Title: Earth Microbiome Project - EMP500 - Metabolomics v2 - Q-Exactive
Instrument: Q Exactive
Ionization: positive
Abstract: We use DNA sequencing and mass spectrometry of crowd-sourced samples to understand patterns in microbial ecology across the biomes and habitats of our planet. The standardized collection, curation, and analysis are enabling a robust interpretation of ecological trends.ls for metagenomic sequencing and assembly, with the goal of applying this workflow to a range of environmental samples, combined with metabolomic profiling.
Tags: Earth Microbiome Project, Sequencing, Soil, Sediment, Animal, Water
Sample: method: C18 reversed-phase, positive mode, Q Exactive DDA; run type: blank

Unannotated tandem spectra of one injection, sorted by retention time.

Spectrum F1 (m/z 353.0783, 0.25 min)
strong (>30%): 90.9767 80.9480 158.9637
medium (5-30%): 216.9222 227.0501 226.9518
weak (<5%): 50.9025 68.9371

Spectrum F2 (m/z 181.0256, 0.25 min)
strong (>30%): 139.9879 181.0255
medium (5-30%): 163.9992 122.9532
weak (<5%): 121.9773 122.9612

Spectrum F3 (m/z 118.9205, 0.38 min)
strong (>30%): 59.0734 58.0656
medium (5-30%): 60.0767 91.0543

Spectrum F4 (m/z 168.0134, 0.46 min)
strong (>30%): 144.9974 130.9817
medium (5-30%): 116.9657 109.0758
weak (<5%): 140.1070 93.0697 57.9597

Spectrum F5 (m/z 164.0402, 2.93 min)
strong (>30%): 106.0368 164.0402 105.0335
medium (5-30%): 113.9637 131.9743 86.0601 72.9374 90.9476
weak (<5%): 79.0543 95.0492 106.0655 140.9819 100.0247

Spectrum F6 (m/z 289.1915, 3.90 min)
strong (>30%): 90.9766 289.1912 133.0760
medium (5-30%): 220.9344
weak (<5%): 175.9630

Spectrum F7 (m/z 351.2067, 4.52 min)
strong (>30%): 351.2102 266.1536
medium (5-30%): 98.0601 181.1011 90.9769 124.0758 86.0601 121.9987
weak (<5%): 56.9853

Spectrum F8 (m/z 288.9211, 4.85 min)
strong (>30%): 90.9766 227.2199
medium (5-30%): 220.9343 271.2452 228.2219 145.1013
weak (<5%): 226.2168 179.7832

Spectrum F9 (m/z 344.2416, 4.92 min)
strong (>30%): 241.2354
medium (5-30%): 240.2321 344.2411 259.1890 226.2168
weak (<5%): 98.0600

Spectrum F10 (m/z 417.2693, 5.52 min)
strong (>30%): 119.0855 120.0889
medium (5-30%): 121.0921 417.2697 399.3263
weak (<5%): 62.9821

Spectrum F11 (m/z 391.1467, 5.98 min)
strong (>30%): 323.1591
medium (5-30%): 149.0234 71.0856 225.8566
weak (<5%): 65.9379 57.0702

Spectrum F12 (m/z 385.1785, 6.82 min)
strong (>30%): 385.1805 109.1012
medium (5-30%): 95.0856 135.1167 147.1169 121.1012 81.0702 58.0061 310.0338 163.1472

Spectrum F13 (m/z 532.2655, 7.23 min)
strong (>30%): 375.1716 532.2673 319.1096 431.2341
medium (5-30%): 487.2961 57.0704 263.0468
weak (<5%): 362.8279

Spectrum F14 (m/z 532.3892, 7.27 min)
strong (>30%): 375.1720 431.2331 319.1093
medium (5-30%): 532.3925 263.0467 57.0703 487.2983
weak (<5%): 432.2366 399.7876 351.8056 88.0575

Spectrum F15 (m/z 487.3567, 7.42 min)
strong (>30%): 375.1718 319.1093 57.0703 263.0465
medium (5-30%): 487.3600 431.2341

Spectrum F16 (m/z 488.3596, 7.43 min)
strong (>30%): 376.1754 57.0704 320.1129 375.1719 263.0464 319.1094
medium (5-30%): 488.3645 264.0503 432.2370 58.0737

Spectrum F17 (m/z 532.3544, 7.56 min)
strong (>30%): 375.1719 431.2348 319.1092
medium (5-30%): 487.2950 57.0704 263.0469 532.3535 375.2178 376.1725
weak (<5%): 197.1669 402.8333 91.8637 183.9957 175.0172 88.9219

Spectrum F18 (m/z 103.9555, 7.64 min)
strong (>30%): 62.9295
medium (5-30%): 58.0656 60.0812 97.0076
weak (<5%): 60.9582

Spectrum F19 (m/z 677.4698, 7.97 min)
strong (>30%): 324.1877 325.1903 268.1267 64.9778 269.1283 200.9510 377.2318 83.0491 259.1692 166.0554 283.0598 104.9589 112.1343 70.0435 60.0018

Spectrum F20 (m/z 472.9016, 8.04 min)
strong (>30%): 64.9777 200.9519
medium (5-30%): 209.9315 177.9055 90.9765 84.9700

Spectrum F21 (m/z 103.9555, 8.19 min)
strong (>30%): 62.9295
medium (5-30%): 58.0657 60.0813

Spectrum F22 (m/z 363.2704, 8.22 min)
strong (>30%): 90.9767 158.9640 363.2718
medium (5-30%): 226.9513
weak (<5%): 258.7780 251.1142 80.0772 93.9436

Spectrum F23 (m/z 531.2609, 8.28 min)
strong (>30%): 531.2604
medium (5-30%): 119.0855 219.0603 498.3198 301.2104 227.8635 103.0361 132.8445 58.9829 55.0265

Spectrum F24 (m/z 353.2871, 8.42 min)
strong (>30%): 353.2888
medium (5-30%): 90.9765 95.0854 109.1012 69.0701 80.9480 123.1166 303.3026 81.0700 149.1328 83.0860 121.1009 107.0853 98.0403 97.1013 108.1043 59.9257 87.0907 128.8979 55.0548
weak (<5%): 67.0306

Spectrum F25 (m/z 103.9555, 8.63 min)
strong (>30%): 62.9294
medium (5-30%): 58.0656 60.0812

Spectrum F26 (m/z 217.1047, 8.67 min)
strong (>30%): 80.9480 217.1045
medium (5-30%): 90.9767
weak (<5%): 68.9792 50.9280

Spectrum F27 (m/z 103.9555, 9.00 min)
strong (>30%): 62.9295
medium (5-30%): 58.0656
weak (<5%): 60.0812

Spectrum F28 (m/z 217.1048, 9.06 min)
strong (>30%): 217.1050 80.9481
medium (5-30%): 90.9769 95.0264

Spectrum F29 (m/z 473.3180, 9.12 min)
strong (>30%): 361.1928 64.9778 200.9521 305.1301 417.2560
medium (5-30%): 249.0682 57.0705 103.0063 373.2196 109.1017 205.1884

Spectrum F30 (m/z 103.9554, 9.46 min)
strong (>30%): 62.9294
weak (<5%): 60.0813 77.7496 85.2017 79.2629

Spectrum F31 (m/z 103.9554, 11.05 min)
strong (>30%): 62.9294
weak (<5%): 83.5192

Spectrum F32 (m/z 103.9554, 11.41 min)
strong (>30%): 62.9294
weak (<5%): 60.0812

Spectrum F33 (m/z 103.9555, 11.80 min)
strong (>30%): 62.9294
medium (5-30%): 60.0812

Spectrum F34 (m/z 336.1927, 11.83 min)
strong (>30%): 64.9778 336.1931
medium (5-30%): 200.9521 90.9766

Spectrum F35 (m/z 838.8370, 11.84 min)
strong (>30%): 226.9516 158.9641 90.9766
medium (5-30%): 362.9258 430.9149
weak (<5%): 772.6968

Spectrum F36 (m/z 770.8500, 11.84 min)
strong (>30%): 226.9515 158.9641 90.9767
medium (5-30%): 362.9258
weak (<5%): 430.9139

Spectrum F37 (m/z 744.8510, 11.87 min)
strong (>30%): 200.9520 64.9778
medium (5-30%): 336.9278 404.9146 226.9533 671.6633 90.9768
weak (<5%): 549.2880 212.0698 223.9035 158.9638 104.0892

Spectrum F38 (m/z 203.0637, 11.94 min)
strong (>30%): 203.0638 111.9683 129.9788
medium (5-30%): 152.9945
weak (<5%): 126.9721 70.9422 63.8931 72.1035 69.0881

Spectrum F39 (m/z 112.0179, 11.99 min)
strong (>30%): 70.9421 88.9524 89.0019
medium (5-30%): 98.0072 106.9629 88.0042 71.9405
weak (<5%): 97.0095

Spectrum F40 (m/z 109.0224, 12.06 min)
strong (>30%): 67.9351 87.0040 86.0064
medium (5-30%): 72.9373 77.9988 90.9476 96.0092 77.0012 68.9429
weak (<5%): 95.0116 85.9454
